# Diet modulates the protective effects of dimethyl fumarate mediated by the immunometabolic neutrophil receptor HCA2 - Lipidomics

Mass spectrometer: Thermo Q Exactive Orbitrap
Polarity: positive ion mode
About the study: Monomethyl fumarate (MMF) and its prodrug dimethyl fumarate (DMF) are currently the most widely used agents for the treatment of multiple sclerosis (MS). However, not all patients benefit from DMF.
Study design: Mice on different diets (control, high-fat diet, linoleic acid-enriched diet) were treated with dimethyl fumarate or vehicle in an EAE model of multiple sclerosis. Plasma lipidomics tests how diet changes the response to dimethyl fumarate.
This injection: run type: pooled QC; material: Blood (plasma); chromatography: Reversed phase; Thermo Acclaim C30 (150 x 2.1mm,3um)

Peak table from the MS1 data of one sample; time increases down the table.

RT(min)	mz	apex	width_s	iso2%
4.27	355.0697	4.8e5	9	18
4.27	656.2265	4.0e5	9	36
4.27	445.1201	3.3e5	9	25
4.27	633.1507	2.6e5	9	45
4.27	694.4661	1.8e5	10	-
4.27	415.1274	1.6e5	9	-
4.27	366.2194	1.4e5	9	-
4.27	593.1578	1.2e5	7	23
4.27	642.5155	1.2e5	9	-
4.30	585.2717	2.6e5	8	-
4.30	508.3775	2.2e5	12	-
4.30	465.3186	1.5e5	15	-
4.30	598.4895	1.2e5	9	-
4.32	389.9734	3.9e5	181	-
4.32	732.4823	1.3e5	11	-
4.35	664.4561	2.7e5	15	-
4.38	554.4631	1.2e5	9	-
4.40	510.3927	2.2e6	9	5
4.40	560.3693	1.0e6	11	4
4.40	532.3745	2.1e5	11	-
4.40	501.2958	2.0e5	11	-
4.40	520.3764	1.9e5	8	-
4.40	324.0018	1.6e5	64	-
4.40	920.6895	1.5e5	8	-
4.43	793.6286	5.1e6	7	13
4.43	771.6467	2.8e6	7	12
4.43	431.3846	2.0e6	9	4
4.43	489.3133	1.7e6	9	5
4.43	362.3030	1.1e6	11	-
4.43	511.2955	1.1e6	9	5
4.43	896.6153	9.2e5	6	18
4.43	266.1727	8.7e5	9	-
4.43	250.1777	4.4e5	11	-
4.43	534.3713	4.0e5	9	-
4.43	874.6334	3.0e5	6	-
4.43	334.3081	2.1e5	9	-
4.43	510.4348	1.7e5	9	-
4.43	368.3160	1.4e5	7	-
4.43	433.2505	1.4e5	7	-
4.43	536.4083	1.2e5	11	-
4.43	602.4186	1.2e5	9	-
4.43	809.6033	1.1e5	7	-
4.45	710.1990	3.5e5	9	45
4.45	876.6656	2.1e5	9	-
4.48	832.6377	3.4e5	8	14
4.50	678.4727	1.5e6	11	10
4.50	700.4550	1.5e5	11	-
4.53	788.6133	4.7e5	10	11
4.56	744.5871	5.4e5	8	8
4.59	568.1944	2.6e5	10	28
4.59	503.3308	1.4e5	13	-
4.62	700.5609	5.0e5	8	9
4.67	656.5342	4.4e5	9	9
4.67	493.3522	1.2e5	16	-
4.69	955.5956	1.5e6	8	20
4.69	971.5686	5.0e5	8	27
4.71	950.6410	9.0e5	6	22
4.71	546.3555	8.2e5	8	-
4.71	612.5072	4.0e5	8	-
4.71	455.3360	2.8e5	8	18
4.71	704.4894	2.2e5	11	-
4.71	978.6726	2.0e5	6	-
4.71	487.2815	2.0e5	8	-
4.71	518.3239	1.5e5	10	-
4.71	727.5050	1.3e5	6	-
4.74	457.9609	2.3e5	216	-
4.74	339.1552	1.8e5	9	-
4.74	790.5620	1.5e5	14	14
4.74	484.3804	1.3e5	8	-
4.74	808.5865	1.2e5	13	-
4.79	568.4801	3.0e5	10	-
4.79	284.2954	1.8e5	9	-
4.82	574.3856	1.6e6	10	5
4.82	578.4191	1.2e6	11	7
4.82	641.4645	3.9e5	10	8
4.82	600.4014	3.5e5	10	-
4.82	515.3120	2.5e5	8	-
4.82	507.3669	2.0e5	10	-
4.82	310.3108	1.2e5	6	-
4.84	622.4453	3.0e6	11	8
4.84	702.2151	1.7e6	8	48
4.84	644.4275	1.1e6	6	8
4.84	413.2666	6.7e5	9	-
4.84	619.4823	5.9e5	11	8
4.84	379.2822	4.6e5	8	-
4.84	524.4530	3.0e5	8	-
4.84	534.3932	1.3e5	9	-
4.92	645.4977	2.8e5	14	-
4.92	480.4265	2.0e5	7	-
4.95	393.2977	2.8e6	9	3
4.95	412.3213	2.0e5	7	-
4.95	416.3737	2.0e5	9	-
4.95	788.5465	1.7e5	21	-
4.95	409.2717	1.6e5	7	-
4.95	763.6072	1.4e5	6	-
4.97	371.3158	1.4e5	9	-
4.97	1316.7350	1.2e5	9	28
5.00	381.2977	1.2e5	7	-
5.02	473.3186	1.1e6	7	6
5.02	1006.6645	5.2e5	9	21
